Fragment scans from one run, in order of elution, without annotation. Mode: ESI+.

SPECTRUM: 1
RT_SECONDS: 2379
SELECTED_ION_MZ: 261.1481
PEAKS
57.0707[0.16] 71.0863[0.16] 101.0601[0.03] 111.0444[0.03] 121.0287[0.05]
149.0233[1.00] 150.0267[0.10]

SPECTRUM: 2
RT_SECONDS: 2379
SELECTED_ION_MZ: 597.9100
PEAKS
149.0234[0.52] 181.0346[0.35] 187.0239[0.41] 199.0452[0.31] 311.0398[0.64]
312.0418[0.20] 329.0504[1.00] 330.0523[0.36] 331.0499[0.22] 337.1495[0.26]
355.0298[0.41] 441.1756[0.66] 442.1786[0.26] 467.1547[0.19]

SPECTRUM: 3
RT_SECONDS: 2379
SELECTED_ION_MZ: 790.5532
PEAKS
149.0234[1.00] 241.0018[0.13] 311.0399[0.15] 315.1477[0.28] 329.0504[0.23]
333.1581[0.11] 335.1163[0.33] 339.1973[0.14] 353.1269[0.54] 355.0300[0.11]
357.2083[0.57] 375.2189[0.14] 441.1758[0.19] 505.2245[0.13]

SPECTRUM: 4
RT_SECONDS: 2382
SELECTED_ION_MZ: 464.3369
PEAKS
56.0503[0.16] 57.0707[0.08] 58.0660[0.10] 69.0706[0.02] 71.0863[0.09]
74.0607[1.00] 74.0971[0.75] 75.0640[0.03] 75.1004[0.03] 76.0399[0.03]
76.0763[0.67] 109.1016[0.02] 127.1118[0.05] 149.0233[0.37]

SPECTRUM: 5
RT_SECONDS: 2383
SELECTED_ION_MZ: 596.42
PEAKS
181.0346[0.25] 187.0239[0.40] 311.0396[0.57] 315.1474[0.56] 329.0504[1.00]
330.0526[0.28] 333.1582[0.28] 337.1490[0.33] 353.1268[0.42] 355.0296[0.54]
441.1754[0.76] 442.1779[0.29] 449.2740[0.24] 467.1548[0.54]

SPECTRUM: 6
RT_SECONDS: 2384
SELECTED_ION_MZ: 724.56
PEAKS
199.1693[0.89] 200.1725[0.12] 227.2004[1.00] 228.2038[0.17] 255.2316[0.28]
256.2349[0.05] 413.2657[0.08] 414.2687[0.03]

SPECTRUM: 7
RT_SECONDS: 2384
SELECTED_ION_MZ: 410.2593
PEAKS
71.0863[0.19] 149.0233[1.00] 150.0268[0.11] 167.0339[0.08] 222.9910[0.03]
241.0021[0.03] 353.1262[0.05]

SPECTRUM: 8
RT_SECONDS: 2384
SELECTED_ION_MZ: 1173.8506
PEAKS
149.0233[0.13] 150.0267[0.02] 171.0053[0.06] 189.0159[0.08] 281.1721[0.07]
301.1407[0.30] 302.1440[0.05] 331.2160[0.05] 353.1267[0.03] 393.1630[0.03]
393.2972[1.00] 394.3005[0.24] 413.2658[0.67] 414.2692[0.17]

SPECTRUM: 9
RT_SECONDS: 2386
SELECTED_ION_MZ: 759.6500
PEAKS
241.1796[0.19] 259.1901[0.18] 335.1161[0.61] 353.1268[1.00] 354.1300[0.17]
371.0069[0.22] 447.2407[0.19] 465.2523[0.18] 483.1322[0.41] 577.3777[0.19]
595.2579[0.43] 596.2621[0.18] 707.3823[0.30] 758.0186[0.17]

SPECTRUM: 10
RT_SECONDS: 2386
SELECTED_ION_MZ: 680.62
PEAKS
199.1692[0.89] 200.1726[0.13] 227.2004[1.00] 228.2038[0.17] 335.1168[0.02]
353.1277[0.03] 413.2650[0.03]

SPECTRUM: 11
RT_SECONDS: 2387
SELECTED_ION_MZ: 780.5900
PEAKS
241.1798[1.00] 242.1824[0.19] 259.1901[0.76] 260.1937[0.10] 279.1578[0.17]
315.1481[0.09] 333.1568[0.05] 344.9901[0.05] 353.1281[0.09] 371.3170[0.06]
463.1664[0.06] 469.6563[0.05] 575.2908[0.05] 595.2623[0.07]

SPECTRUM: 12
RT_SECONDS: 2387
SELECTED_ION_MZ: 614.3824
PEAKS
105.0339[1.00] 149.0233[0.40] 196.9742[0.20] 235.0261[0.18] 249.0423[0.20]
257.0103[0.17] 263.0575[0.31] 301.0004[0.15] 319.0107[0.51] 321.0061[0.20]
326.9795[0.24] 337.0213[0.15] 344.9899[0.38] 346.9857[0.17]

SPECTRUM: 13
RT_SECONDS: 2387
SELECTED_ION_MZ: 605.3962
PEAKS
149.0233[0.21] 195.0128[0.06] 222.9910[0.31] 241.0017[0.30] 309.1368[0.05]
317.1048[0.06] 335.1161[0.48] 336.1195[0.08] 353.1266[1.00] 354.1299[0.17]
371.0069[0.11] 371.1375[0.08] 465.2516[0.05] 483.1305[0.07]

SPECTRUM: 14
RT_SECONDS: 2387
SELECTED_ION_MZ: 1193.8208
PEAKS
149.0233[0.13] 150.0266[0.04] 171.0051[0.11] 189.0156[0.14] 301.1406[0.49]
302.1438[0.08] 413.2656[1.00] 414.2689[0.25] 415.2711[0.02]

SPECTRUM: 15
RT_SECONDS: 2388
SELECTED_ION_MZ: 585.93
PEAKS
195.0877[0.28] 203.0226[0.27] 227.2003[0.60] 315.1473[1.00] 316.1507[0.16]
317.1813[0.17] 333.1579[0.49] 335.0606[0.12] 427.2730[0.20] 443.1945[0.20]
447.1865[0.18] 463.1635[0.14] 555.3198[0.30] 575.2887[0.18]

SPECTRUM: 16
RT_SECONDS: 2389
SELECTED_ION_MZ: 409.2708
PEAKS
57.0708[0.12] 71.0863[0.16] 149.0234[1.00] 150.0267[0.10] 167.0339[0.04]

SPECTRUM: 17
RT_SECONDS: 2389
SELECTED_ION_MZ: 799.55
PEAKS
222.9910[0.14] 241.0021[0.10] 335.1166[0.53] 353.1267[1.00] 354.1314[0.11]
371.0069[0.24] 413.2685[0.20] 447.2415[0.21] 465.2507[0.15] 483.1321[0.40]
577.3779[0.18] 595.2579[0.52] 596.2612[0.15] 707.3829[0.27]

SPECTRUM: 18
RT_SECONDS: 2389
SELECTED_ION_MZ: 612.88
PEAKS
249.0419[0.33] 257.0104[0.25] 263.0574[0.51] 267.0529[0.24] 291.0889[0.35]
301.0002[0.25] 319.0108[1.00] 326.9792[0.33] 337.0213[0.28] 341.9925[0.34]
342.9911[0.23] 344.9899[0.84] 457.1149[0.44] 569.2405[0.28]

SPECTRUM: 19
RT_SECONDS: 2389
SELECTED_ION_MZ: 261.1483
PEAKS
57.0707[0.18] 71.0863[0.20] 101.0602[0.11] 111.0444[0.09] 121.0288[0.06]
129.0548[0.08] 149.0234[1.00] 150.0267[0.09]

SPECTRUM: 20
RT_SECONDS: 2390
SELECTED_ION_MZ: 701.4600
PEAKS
279.1597[0.03] 285.0103[0.04] 309.2020[0.03] 310.3100[0.18] 311.3121[0.03]
312.3244[0.03] 355.0687[0.03] 393.2983[0.20] 413.2663[0.25] 414.2690[0.09]
429.2384[0.04] 447.3474[0.03] 699.4748[0.10] 701.4601[1.00]

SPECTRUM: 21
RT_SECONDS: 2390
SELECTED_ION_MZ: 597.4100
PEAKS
149.0233[0.61] 181.0343[0.29] 187.0238[0.42] 199.0452[0.27] 203.0224[0.30]
311.0396[0.51] 315.1475[0.69] 329.0503[1.00] 330.0525[0.28] 333.1581[0.42]
337.1493[0.26] 353.1268[0.50] 355.0293[0.39] 441.1753[0.62]

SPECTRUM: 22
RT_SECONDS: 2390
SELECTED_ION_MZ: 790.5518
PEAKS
149.0234[0.59] 203.0227[0.14] 222.9913[0.22] 241.0018[0.22] 315.1476[0.56]
333.1582[0.23] 335.1161[0.58] 336.1195[0.11] 353.1268[1.00] 354.1302[0.18]
357.2082[0.23] 371.0073[0.15] 427.2728[0.11] 483.1325[0.19]

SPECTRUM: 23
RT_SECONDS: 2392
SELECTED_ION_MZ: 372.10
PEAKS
111.0444[0.75] 112.0477[0.06] 129.0547[1.00] 130.0580[0.08] 147.0651[0.16]
285.0093[0.03]

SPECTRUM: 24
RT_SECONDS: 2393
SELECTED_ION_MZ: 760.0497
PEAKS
111.0443[0.52] 112.0476[0.04] 129.0547[1.00] 130.0580[0.08] 147.0651[0.30]
149.0233[0.17] 222.9912[0.09] 241.0017[0.09] 335.1158[0.19] 336.1194[0.04]
353.1266[0.37] 354.1297[0.07] 371.0072[0.05] 483.1325[0.06]

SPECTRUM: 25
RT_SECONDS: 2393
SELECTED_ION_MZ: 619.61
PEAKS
193.9659[0.75] 202.9676[0.73] 204.9645[0.58] 211.9763[0.97] 275.2726[0.59]
293.2831[0.49] 310.3100[1.00] 315.0927[0.85] 317.0895[0.59] 319.0889[0.49]
323.0936[0.60] 324.1010[0.45] 332.9728[0.59] 445.0979[0.47]

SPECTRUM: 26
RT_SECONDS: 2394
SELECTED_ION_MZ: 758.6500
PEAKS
222.9911[0.14] 241.1799[0.14] 259.1902[0.13] 335.1160[0.61] 353.1267[1.00]
354.1302[0.15] 371.0070[0.18] 447.2407[0.19] 465.2519[0.19] 483.1323[0.42]
577.3777[0.20] 595.2574[0.47] 596.2623[0.13] 707.3823[0.30]

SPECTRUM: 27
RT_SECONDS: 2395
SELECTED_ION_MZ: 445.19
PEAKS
129.0547[0.05] 149.0234[0.03] 167.0553[0.02] 359.0279[0.07] 360.0284[0.03]
416.1473[0.08] 417.1547[1.00] 418.1577[0.29] 419.1533[0.13] 443.3397[0.03]

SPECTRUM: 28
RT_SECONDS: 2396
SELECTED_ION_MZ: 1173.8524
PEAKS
87.0447[0.03] 117.0913[0.02] 149.0233[0.12] 150.0268[0.02] 171.0052[0.06]
189.0159[0.09] 281.1721[0.07] 301.1407[0.30] 302.1440[0.05] 353.1269[0.03]
393.2972[1.00] 394.3005[0.23] 413.2658[0.66] 414.2691[0.17]

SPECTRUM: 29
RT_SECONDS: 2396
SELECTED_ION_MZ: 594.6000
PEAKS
203.0228[0.25] 222.9913[0.15] 284.2946[0.93] 285.2981[0.24] 297.1364[0.13]
315.1475[1.00] 316.1511[0.14] 333.1583[0.53] 335.1161[0.38] 353.1267[0.73]
427.2727[0.23] 463.1634[0.19] 483.1323[0.14] 575.2894[0.23]

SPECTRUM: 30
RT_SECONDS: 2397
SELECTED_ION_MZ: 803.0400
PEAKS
301.1405[0.23] 302.1440[0.04] 335.1166[0.05] 353.1267[0.09] 371.0061[0.02]
413.2658[1.00] 414.2689[0.24] 483.1326[0.03] 595.2571[0.04] 707.3813[0.02]

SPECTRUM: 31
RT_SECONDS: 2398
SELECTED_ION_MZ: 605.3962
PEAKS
149.0233[0.20] 195.0128[0.05] 222.9913[0.30] 241.0017[0.32] 309.1372[0.07]
317.1042[0.06] 335.1161[0.50] 336.1193[0.09] 353.1268[1.00] 354.1302[0.21]
371.0074[0.12] 371.1373[0.06] 465.2527[0.07] 483.1322[0.07]

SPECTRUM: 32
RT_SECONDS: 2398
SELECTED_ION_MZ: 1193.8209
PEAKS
149.0233[0.18] 150.0266[0.05] 171.0051[0.11] 189.0157[0.15] 301.1406[0.51]
302.1440[0.08] 413.2657[1.00] 414.2690[0.26] 415.2729[0.02]

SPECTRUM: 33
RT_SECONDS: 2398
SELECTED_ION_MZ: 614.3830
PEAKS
105.0339[1.00] 149.0233[0.39] 196.9741[0.21] 235.0262[0.18] 249.0416[0.17]
257.0101[0.17] 263.0575[0.32] 319.0107[0.52] 321.0063[0.23] 326.9795[0.24]
337.0209[0.16] 341.9924[0.19] 344.9899[0.42] 346.9853[0.18]

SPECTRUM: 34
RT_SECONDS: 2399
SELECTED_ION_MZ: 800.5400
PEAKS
222.9921[0.13] 335.1161[0.54] 353.1269[1.00] 354.1314[0.16] 371.0070[0.19]
413.2669[0.21] 447.2417[0.14] 465.2507[0.15] 483.1330[0.32] 577.3782[0.17]
595.2580[0.37] 596.2636[0.17] 707.3819[0.26] 708.3875[0.15]

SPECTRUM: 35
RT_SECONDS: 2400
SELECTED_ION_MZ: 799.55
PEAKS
222.9916[0.16] 241.0017[0.14] 335.1157[0.55] 353.1265[1.00] 354.1301[0.11]
371.0069[0.23] 413.2660[0.16] 447.2406[0.20] 465.2522[0.21] 483.1319[0.38]
577.3758[0.19] 595.2566[0.48] 596.2596[0.16] 707.3815[0.26]

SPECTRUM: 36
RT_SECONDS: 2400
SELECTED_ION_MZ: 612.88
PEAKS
235.0264[0.23] 249.0421[0.33] 263.0573[0.47] 267.0529[0.24] 291.0885[0.35]
301.0007[0.22] 319.0108[1.00] 326.9796[0.34] 337.0216[0.31] 341.9922[0.37]
342.9901[0.32] 344.9902[0.82] 457.1152[0.47] 569.2399[0.33]

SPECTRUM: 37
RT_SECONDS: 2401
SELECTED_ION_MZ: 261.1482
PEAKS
57.0707[0.17] 71.0863[0.18] 101.0602[0.08] 111.0444[0.07] 121.0287[0.05]
129.0548[0.06] 149.0233[1.00] 150.0267[0.10]

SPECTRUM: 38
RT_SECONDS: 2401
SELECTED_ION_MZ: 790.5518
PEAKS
149.0234[1.00] 222.9914[0.13] 241.0019[0.14] 315.1476[0.36] 333.1581[0.15]
335.1163[0.37] 339.1973[0.17] 353.1269[0.64] 354.1302[0.12] 357.2082[0.60]
371.0072[0.09] 375.2189[0.15] 483.1324[0.11] 505.2242[0.15]

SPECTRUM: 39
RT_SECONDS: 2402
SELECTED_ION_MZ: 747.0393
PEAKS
117.0912[0.07] 149.0233[0.54] 222.9912[0.18] 241.0017[0.26] 335.1160[0.50]
336.1191[0.10] 353.1267[1.00] 354.1301[0.17] 371.0073[0.14] 447.2409[0.09]
465.2526[0.08] 483.1323[0.16] 595.2571[0.09] 745.4868[0.07]

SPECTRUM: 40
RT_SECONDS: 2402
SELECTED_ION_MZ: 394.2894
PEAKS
57.0707[0.12] 58.0741[0.03] 71.0863[0.14] 72.0896[0.04] 149.0234[1.00]
150.0267[0.54] 151.0282[0.07] 167.0340[0.02]

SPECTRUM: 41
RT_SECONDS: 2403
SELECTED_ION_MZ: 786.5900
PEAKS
222.9912[0.05] 301.1407[0.12] 302.1440[0.08] 335.1163[0.13] 353.1268[0.27]
393.2973[1.00] 394.3008[0.92] 395.3039[0.21] 413.2661[0.47] 414.2694[0.47]
415.2720[0.10] 483.1324[0.09] 595.2587[0.10] 707.3831[0.06]

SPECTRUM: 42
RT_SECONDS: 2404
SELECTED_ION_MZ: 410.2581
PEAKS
71.0863[0.18] 149.0234[1.00] 150.0267[0.12] 167.0339[0.08]

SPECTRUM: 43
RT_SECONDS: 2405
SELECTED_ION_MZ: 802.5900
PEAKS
301.1406[0.24] 302.1442[0.03] 335.1160[0.05] 353.1267[0.08] 354.1296[0.02]
413.2657[1.00] 414.2689[0.21] 483.1329[0.03] 595.2567[0.03] 707.3826[0.02]

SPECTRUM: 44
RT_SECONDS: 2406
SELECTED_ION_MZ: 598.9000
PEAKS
181.0342[0.32] 187.0238[0.44] 311.0394[0.53] 319.0112[0.33] 329.0499[1.00]
330.0525[0.33] 337.1487[0.30] 344.9897[0.34] 355.0294[0.45] 357.2078[0.90]
375.2184[0.32] 441.1758[0.77] 442.1780[0.32] 467.1551[0.45]

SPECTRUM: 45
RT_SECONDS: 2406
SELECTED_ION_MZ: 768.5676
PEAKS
149.0233[1.00] 150.0266[0.13] 167.0338[0.12] 222.9910[0.07] 241.0018[0.09]
301.1407[0.06] 335.1159[0.19] 336.1193[0.03] 341.2359[0.04] 353.1266[0.36]
354.1299[0.07] 371.0071[0.06] 413.2655[0.16] 483.1322[0.06]

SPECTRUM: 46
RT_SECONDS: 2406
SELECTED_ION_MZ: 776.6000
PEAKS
241.1795[1.00] 259.1902[0.79] 279.1577[0.25] 291.0889[0.12] 319.0099[0.28]
344.9890[0.24] 353.1247[0.13] 357.2080[0.29] 413.2660[0.27] 414.2680[0.13]
457.1170[0.27] 505.2240[0.17] 569.2407[0.18] 681.3636[0.16]

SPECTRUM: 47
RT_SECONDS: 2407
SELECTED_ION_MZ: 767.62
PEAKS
222.9910[0.15] 335.1159[0.62] 353.1266[1.00] 354.1298[0.14] 371.0067[0.23]
394.3002[0.15] 447.2408[0.17] 465.2524[0.16] 483.1321[0.46] 577.3772[0.22]
595.2572[0.49] 596.2606[0.15] 707.3826[0.31] 708.3850[0.14]

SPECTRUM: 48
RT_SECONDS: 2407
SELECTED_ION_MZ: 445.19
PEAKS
359.0280[0.05] 416.1472[0.07] 417.1547[1.00] 418.1577[0.29] 419.1529[0.13]

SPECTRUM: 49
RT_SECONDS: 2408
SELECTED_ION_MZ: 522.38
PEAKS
149.0233[1.00] 150.0267[0.09] 167.0338[0.12] 195.0837[0.03] 227.2009[0.11]
341.2368[0.03] 351.1497[0.02] 391.2840[0.02] 397.2647[0.02] 413.2634[0.04]
414.2707[0.03] 449.9136[0.02] 505.2787[0.03] 520.3008[0.62]

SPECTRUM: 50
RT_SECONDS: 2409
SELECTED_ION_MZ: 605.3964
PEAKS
149.0234[0.24] 222.9911[0.23] 241.0018[0.32] 309.1362[0.06] 317.1059[0.06]
335.1162[0.48] 336.1195[0.07] 353.1270[1.00] 354.1303[0.19] 371.0068[0.11]
371.1382[0.07] 465.2518[0.05] 483.1320[0.08] 577.3776[0.05]

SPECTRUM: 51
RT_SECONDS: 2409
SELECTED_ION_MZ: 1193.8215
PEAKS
149.0233[0.18] 150.0267[0.05] 171.0051[0.11] 189.0157[0.15] 301.1406[0.48]
302.1441[0.08] 413.2658[1.00] 414.2690[0.25] 415.2723[0.02]

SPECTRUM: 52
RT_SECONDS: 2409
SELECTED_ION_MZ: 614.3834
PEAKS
105.0339[1.00] 149.0233[0.36] 196.9740[0.15] 235.0261[0.16] 249.0424[0.14]
257.0103[0.14] 263.0575[0.26] 319.0107[0.39] 321.0062[0.18] 326.9790[0.17]
341.9926[0.21] 342.9905[0.18] 344.9900[0.31] 346.9858[0.15]

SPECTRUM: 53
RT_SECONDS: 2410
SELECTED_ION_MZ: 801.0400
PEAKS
222.9914[0.13] 301.1407[0.23] 335.1156[0.49] 353.1263[0.79] 354.1280[0.15]
371.0056[0.17] 413.2657[1.00] 447.2390[0.16] 465.2532[0.12] 483.1329[0.31]
577.3763[0.12] 595.2576[0.31] 596.2606[0.10] 707.3829[0.22]

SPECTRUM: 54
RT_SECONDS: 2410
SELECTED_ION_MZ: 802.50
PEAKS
301.1406[0.21] 302.1443[0.02] 335.1161[0.05] 353.1269[0.08] 413.2657[1.00]
414.2690[0.14] 483.1315[0.03] 595.2597[0.03] 707.3820[0.02]

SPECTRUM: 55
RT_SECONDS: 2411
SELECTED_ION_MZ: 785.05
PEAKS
301.1406[0.11] 335.1158[0.12] 353.1266[0.21] 371.0068[0.05] 393.2971[1.00]
394.3006[0.32] 395.3035[0.06] 413.2658[0.51] 414.2692[0.16] 465.2531[0.04]
483.1323[0.09] 577.3782[0.04] 595.2575[0.08] 707.3825[0.06]

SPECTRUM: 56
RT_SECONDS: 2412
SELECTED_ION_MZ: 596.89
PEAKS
105.0339[0.19] 149.0233[1.00] 181.0345[0.13] 187.0237[0.14] 311.0397[0.21]
315.1473[0.11] 329.0501[0.35] 339.1971[0.10] 344.9902[0.10] 355.0291[0.13]
357.2082[0.44] 358.2109[0.10] 375.2189[0.14] 441.1753[0.21]

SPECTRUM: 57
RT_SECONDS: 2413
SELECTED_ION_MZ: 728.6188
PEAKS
57.0707[0.10] 59.0500[0.04] 71.0863[0.14] 149.0234[1.00] 150.0267[0.09]
167.0340[0.05]

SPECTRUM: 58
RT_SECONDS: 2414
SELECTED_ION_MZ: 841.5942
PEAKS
59.0500[0.04] 62.0608[0.02] 71.0863[0.15] 149.0233[1.00] 150.0266[0.08]
167.0339[0.11]

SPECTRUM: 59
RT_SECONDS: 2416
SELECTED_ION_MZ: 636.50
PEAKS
189.1120[0.04] 193.9659[0.06] 199.1693[0.90] 200.1727[0.13] 211.9767[0.08]
221.9608[0.04] 226.1801[0.10] 227.2005[1.00] 228.2039[0.16] 231.1589[0.06]
244.2637[0.04] 266.9584[0.14] 379.0832[0.06] 491.2085[0.03]

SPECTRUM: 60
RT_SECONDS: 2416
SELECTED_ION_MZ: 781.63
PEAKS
281.1718[0.03] 301.1408[0.10] 393.2973[1.00] 413.2660[0.53]

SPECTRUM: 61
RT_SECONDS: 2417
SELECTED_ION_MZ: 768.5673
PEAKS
149.0233[1.00] 150.0266[0.13] 167.0338[0.11] 222.9912[0.06] 241.0017[0.08]
301.1405[0.06] 335.1161[0.18] 353.1268[0.34] 354.1302[0.06] 371.0073[0.05]
413.2658[0.18] 447.2408[0.03] 483.1319[0.05] 595.2568[0.03]

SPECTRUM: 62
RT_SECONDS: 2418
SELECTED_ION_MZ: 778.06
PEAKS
241.1802[0.93] 242.1830[0.11] 259.1902[1.00] 279.1583[0.29] 319.0103[0.21]
344.9909[0.24] 346.9842[0.11] 357.2080[0.34] 391.2850[0.10] 413.2655[0.65]
414.2713[0.11] 457.1151[0.19] 505.2245[0.21] 569.2387[0.11]

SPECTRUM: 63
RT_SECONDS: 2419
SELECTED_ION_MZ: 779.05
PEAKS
241.1796[1.00] 242.1827[0.12] 259.1904[0.82] 279.1588[0.10] 319.0109[0.24]
344.9903[0.34] 346.9850[0.11] 357.2079[0.21] 413.2681[0.68] 429.2387[0.10]
457.1162[0.23] 458.1182[0.08] 459.1138[0.10] 569.2424[0.12]

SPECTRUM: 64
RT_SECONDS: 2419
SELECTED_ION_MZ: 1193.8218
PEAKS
149.0233[0.16] 150.0267[0.04] 171.0051[0.11] 189.0156[0.15] 301.1406[0.50]
302.1439[0.08] 413.2657[1.00] 414.2689[0.25] 415.2718[0.02]

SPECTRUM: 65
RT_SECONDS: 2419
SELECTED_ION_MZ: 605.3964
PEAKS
149.0234[0.19] 195.0123[0.07] 222.9912[0.32] 241.0018[0.33] 309.1367[0.06]
317.1049[0.06] 335.1160[0.48] 336.1202[0.08] 353.1267[1.00] 354.1300[0.18]
371.0071[0.11] 371.1361[0.07] 465.2535[0.06] 483.1318[0.07]

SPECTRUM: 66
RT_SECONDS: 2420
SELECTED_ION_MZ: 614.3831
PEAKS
105.0339[1.00] 149.0234[0.35] 238.9639[0.17] 263.0574[0.20] 289.0883[0.17]
307.0993[0.28] 317.0107[0.24] 319.0107[0.36] 324.9793[0.21] 326.9798[0.15]
341.9929[0.14] 342.9899[0.36] 344.9903[0.27] 351.0893[0.15]

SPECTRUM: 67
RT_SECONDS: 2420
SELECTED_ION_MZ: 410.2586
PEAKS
71.0863[0.17] 149.0234[1.00] 150.0267[0.13] 167.0340[0.08] 353.1266[0.02]

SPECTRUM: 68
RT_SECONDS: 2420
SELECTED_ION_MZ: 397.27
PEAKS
132.1021[0.14] 133.0862[0.05] 149.0234[0.40] 150.0268[0.69] 151.0284[1.00]
152.0311[0.73] 153.0334[0.23] 169.0386[0.07] 170.0417[0.05] 296.2946[0.47]
341.2383[0.05] 341.3038[0.11] 342.2398[0.05] 395.2105[0.04]

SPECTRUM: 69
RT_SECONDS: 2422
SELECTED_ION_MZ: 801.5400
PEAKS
222.9912[0.03] 301.1407[0.22] 335.1161[0.10] 353.1268[0.15] 354.1301[0.03]
371.0072[0.03] 413.2658[1.00] 447.2415[0.03] 465.2524[0.03] 483.1323[0.06]
577.3771[0.03] 595.2576[0.06] 596.2620[0.03] 707.3826[0.04]

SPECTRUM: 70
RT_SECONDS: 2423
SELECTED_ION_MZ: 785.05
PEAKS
281.1722[0.04] 301.1407[0.10] 335.1162[0.10] 353.1267[0.17] 371.0075[0.04]
393.2971[1.00] 394.3006[0.32] 395.3039[0.05] 413.2658[0.49] 414.2692[0.17]
483.1320[0.07] 577.3759[0.04] 595.2576[0.08] 707.3827[0.04]

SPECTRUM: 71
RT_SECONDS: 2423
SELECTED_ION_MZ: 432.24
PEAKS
133.0858[0.15] 149.0234[1.00] 167.0338[0.12] 177.1127[0.03] 241.0023[0.02]
311.2932[0.14] 312.2965[0.07] 353.1260[0.07] 413.2633[0.02]

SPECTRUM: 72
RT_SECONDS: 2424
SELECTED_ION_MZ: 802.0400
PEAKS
222.9914[0.04] 301.1407[0.22] 335.1163[0.10] 353.1270[0.18] 354.1301[0.04]
371.0073[0.03] 413.2659[1.00] 414.2682[0.03] 447.2426[0.03] 465.2512[0.03]
483.1330[0.06] 577.3760[0.03] 595.2577[0.06] 707.3830[0.05]

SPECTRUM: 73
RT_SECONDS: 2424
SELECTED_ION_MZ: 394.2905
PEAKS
57.0707[0.11] 58.0741[0.02] 71.0863[0.14] 72.0896[0.03] 149.0234[1.00]
150.0267[0.44] 151.0282[0.05] 167.0339[0.03]

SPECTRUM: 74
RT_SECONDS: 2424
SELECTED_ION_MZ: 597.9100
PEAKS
105.0339[0.23] 149.0234[1.00] 181.0345[0.18] 187.0238[0.21] 199.0451[0.15]
311.0397[0.30] 329.0502[0.45] 330.0526[0.16] 337.1492[0.11] 355.0296[0.16]
357.2081[0.41] 375.2188[0.14] 441.1754[0.33] 442.1783[0.14]

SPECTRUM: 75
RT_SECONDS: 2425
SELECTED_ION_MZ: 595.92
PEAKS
181.0345[0.27] 187.0238[0.38] 311.0397[0.62] 315.1476[0.26] 329.0502[1.00]
330.0529[0.23] 337.1491[0.32] 355.0296[0.53] 357.2084[0.54] 441.1758[0.74]
442.1788[0.25] 449.2757[0.22] 467.1550[0.52] 505.2225[0.20]

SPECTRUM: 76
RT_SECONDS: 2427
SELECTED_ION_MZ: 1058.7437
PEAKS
100.0762[0.05] 105.0339[0.05] 149.0234[0.31] 211.9767[0.08] 333.2489[0.03]
337.1791[0.04] 339.1973[0.18] 340.1999[0.04] 355.1937[0.03] 357.2084[1.00]
358.2114[0.21] 375.2189[0.31] 376.2221[0.06] 505.2242[0.06]

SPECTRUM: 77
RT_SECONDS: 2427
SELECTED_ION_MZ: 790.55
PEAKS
315.1477[0.22] 329.0500[0.11] 335.1162[0.23] 339.1972[0.26] 353.1269[0.44]
357.2082[1.00] 358.2110[0.14] 375.2187[0.27] 483.1322[0.18] 505.2245[0.54]
506.2279[0.13] 595.2580[0.18] 617.3497[0.16] 707.3823[0.11]

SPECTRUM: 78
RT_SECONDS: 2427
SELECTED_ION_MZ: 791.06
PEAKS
315.1475[0.26] 319.0103[0.15] 329.0502[0.15] 335.1163[0.27] 339.1969[0.26]
353.1267[0.51] 357.2080[1.00] 358.2111[0.21] 375.2187[0.26] 483.1321[0.20]
505.2241[0.57] 506.2272[0.17] 595.2572[0.20] 617.3492[0.19]

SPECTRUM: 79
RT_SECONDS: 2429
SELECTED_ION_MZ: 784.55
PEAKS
281.1716[0.03] 301.1407[0.11] 335.1157[0.06] 353.1269[0.12] 371.0066[0.03]
393.2971[1.00] 394.3004[0.30] 395.3026[0.05] 413.2658[0.48] 414.2691[0.16]
483.1326[0.05] 577.3771[0.03] 595.2587[0.06] 707.3815[0.04]

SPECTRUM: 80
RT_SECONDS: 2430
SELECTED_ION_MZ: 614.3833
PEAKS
105.0339[1.00] 149.0233[0.41] 196.9743[0.16] 235.0262[0.16] 263.0576[0.27]
307.0995[0.16] 317.0107[0.15] 319.0108[0.41] 321.0064[0.17] 326.9794[0.19]
341.9927[0.17] 342.9900[0.19] 344.9901[0.33] 346.9852[0.15]

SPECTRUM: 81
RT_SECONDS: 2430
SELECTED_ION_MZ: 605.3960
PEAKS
149.0233[0.18] 195.0126[0.05] 222.9912[0.29] 241.0016[0.29] 309.1373[0.06]
335.1159[0.43] 336.1195[0.08] 353.1266[1.00] 354.1299[0.18] 371.0067[0.11]
371.1374[0.07] 447.2419[0.05] 465.2513[0.06] 483.1334[0.07]

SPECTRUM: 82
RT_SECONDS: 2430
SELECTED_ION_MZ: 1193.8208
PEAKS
149.0233[0.17] 150.0266[0.05] 171.0051[0.11] 189.0157[0.16] 301.1406[0.50]
302.1438[0.08] 413.2657[1.00] 414.2689[0.25] 415.2723[0.02]

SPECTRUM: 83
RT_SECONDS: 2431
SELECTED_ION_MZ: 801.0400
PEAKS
222.9916[0.20] 335.1160[0.64] 353.1266[1.00] 354.1296[0.19] 371.0072[0.24]
413.2664[0.37] 447.2407[0.17] 465.2516[0.19] 483.1315[0.42] 577.3773[0.21]
595.2573[0.40] 596.2608[0.14] 707.3815[0.22] 708.3891[0.14]

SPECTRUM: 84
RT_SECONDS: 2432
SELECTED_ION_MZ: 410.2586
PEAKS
71.0863[0.17] 149.0233[1.00] 150.0267[0.12] 167.0339[0.08]

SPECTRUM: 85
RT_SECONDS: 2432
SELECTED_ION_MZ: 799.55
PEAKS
222.9913[0.19] 241.0021[0.11] 335.1161[0.59] 353.1267[1.00] 354.1303[0.14]
371.0068[0.21] 447.2414[0.20] 465.2527[0.21] 483.1324[0.38] 577.3788[0.22]
595.2570[0.47] 596.2613[0.10] 707.3834[0.33] 708.3837[0.10]

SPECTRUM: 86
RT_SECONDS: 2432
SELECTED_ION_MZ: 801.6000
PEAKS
222.9913[0.03] 301.1406[0.21] 335.1161[0.10] 353.1268[0.15] 354.1302[0.04]
371.0072[0.04] 413.2659[1.00] 447.2400[0.02] 465.2520[0.03] 483.1315[0.05]
577.3766[0.03] 595.2583[0.06] 596.2640[0.02] 707.3815[0.04]

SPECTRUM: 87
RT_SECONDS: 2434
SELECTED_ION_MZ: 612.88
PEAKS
249.0418[0.33] 263.0574[0.51] 291.0883[0.40] 307.0992[0.41] 317.0102[0.42]
319.0106[1.00] 326.9794[0.38] 337.0210[0.33] 341.9927[0.40] 342.9900[0.64]
344.9900[0.92] 437.1039[0.36] 457.1153[0.43] 569.2406[0.33]

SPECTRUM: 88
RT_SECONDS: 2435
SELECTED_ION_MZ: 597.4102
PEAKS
105.0338[0.21] 149.0232[1.00] 181.0343[0.19] 187.0237[0.25] 199.0450[0.17]
311.0395[0.34] 329.0501[0.62] 330.0523[0.19] 337.1484[0.15] 339.1977[0.14]
355.0293[0.21] 357.2080[0.48] 441.1752[0.37] 442.1776[0.16]

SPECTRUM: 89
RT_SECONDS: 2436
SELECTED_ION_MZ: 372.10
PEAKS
111.0444[0.78] 112.0477[0.06] 129.0547[1.00] 130.0580[0.08] 147.0651[0.15]
285.0093[0.05]

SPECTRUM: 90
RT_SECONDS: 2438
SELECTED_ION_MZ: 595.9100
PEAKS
181.0345[0.26] 187.0240[0.39] 311.0397[0.57] 315.1475[0.38] 329.0501[0.98]
337.1488[0.30] 339.1966[0.30] 353.1267[0.32] 355.0294[0.54] 357.2081[1.00]
375.2191[0.29] 441.1756[0.73] 467.1543[0.57] 505.2248[0.34]

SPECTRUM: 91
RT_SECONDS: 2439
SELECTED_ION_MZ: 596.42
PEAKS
181.0344[0.27] 187.0238[0.42] 311.0395[0.62] 315.1476[0.42] 329.0502[1.00]
330.0520[0.27] 333.1588[0.26] 337.1492[0.29] 353.1268[0.32] 355.0295[0.56]
357.2082[0.87] 441.1757[0.78] 442.1773[0.27] 467.1545[0.52]

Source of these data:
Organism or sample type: Theonella swinhoei
Acquired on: Q Exactive
Preparation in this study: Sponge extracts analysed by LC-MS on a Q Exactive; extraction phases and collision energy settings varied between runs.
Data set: Theonella swinhoei (white chemotype)
